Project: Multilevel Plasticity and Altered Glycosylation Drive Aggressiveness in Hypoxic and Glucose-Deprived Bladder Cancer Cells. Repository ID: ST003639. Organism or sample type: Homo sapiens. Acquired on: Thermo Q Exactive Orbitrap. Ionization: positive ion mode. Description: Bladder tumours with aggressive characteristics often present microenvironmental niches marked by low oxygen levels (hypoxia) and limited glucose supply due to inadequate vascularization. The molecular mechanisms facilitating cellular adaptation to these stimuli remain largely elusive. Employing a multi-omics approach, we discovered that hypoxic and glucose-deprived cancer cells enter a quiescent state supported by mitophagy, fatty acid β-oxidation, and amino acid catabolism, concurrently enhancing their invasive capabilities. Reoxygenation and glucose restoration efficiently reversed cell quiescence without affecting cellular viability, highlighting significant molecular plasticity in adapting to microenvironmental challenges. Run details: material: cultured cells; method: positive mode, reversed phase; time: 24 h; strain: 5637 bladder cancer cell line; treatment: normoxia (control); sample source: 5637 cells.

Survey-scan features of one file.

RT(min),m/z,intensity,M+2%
9.94,326.3051,1.0e5,-
9.94,526.5343,7.6e4,-
9.94,174.0918,7.0e4,-
9.96,702.5361,4.4e4,-
9.96,125.0000,4.3e4,-
9.96,354.2848,4.2e4,-
9.98,177.1023,6.3e4,-
9.98,708.5429,6.2e4,-
9.98,84.6205,3.9e4,-
10.00,788.6105,2.8e5,-
10.00,769.5905,1.3e5,-
10.00,84.5090,9.1e4,-
10.00,767.5746,8.4e4,-
10.00,658.5085,6.9e4,-
10.00,81.3944,6.4e4,-
10.00,836.6114,5.9e4,-
10.00,84.5079,5.8e4,-
10.00,157.1047,5.1e4,-
10.00,775.6013,4.5e4,-
10.03,763.5924,7.4e4,-
10.03,229.1992,5.3e4,-
10.05,259.1903,5.5e4,-
10.05,538.1622,5.0e4,-
10.05,186.1853,4.3e4,-
10.07,301.2371,1.7e5,-
10.07,812.6110,6.7e4,-
10.07,211.1328,4.6e4,-
10.09,415.0423,7.5e4,-
10.09,483.4079,5.0e4,-
10.09,206.1175,4.7e4,-
10.09,721.5903,4.2e4,-
10.12,772.5826,1.6e5,-
10.12,216.1594,1.4e5,-
10.12,198.1488,1.1e5,-
10.12,283.2630,8.3e4,-
10.12,183.1380,5.7e4,-
10.12,742.5723,5.4e4,-
10.12,165.1136,4.3e4,-
10.12,197.1537,4.1e4,-
10.14,240.1804,7.6e4,-
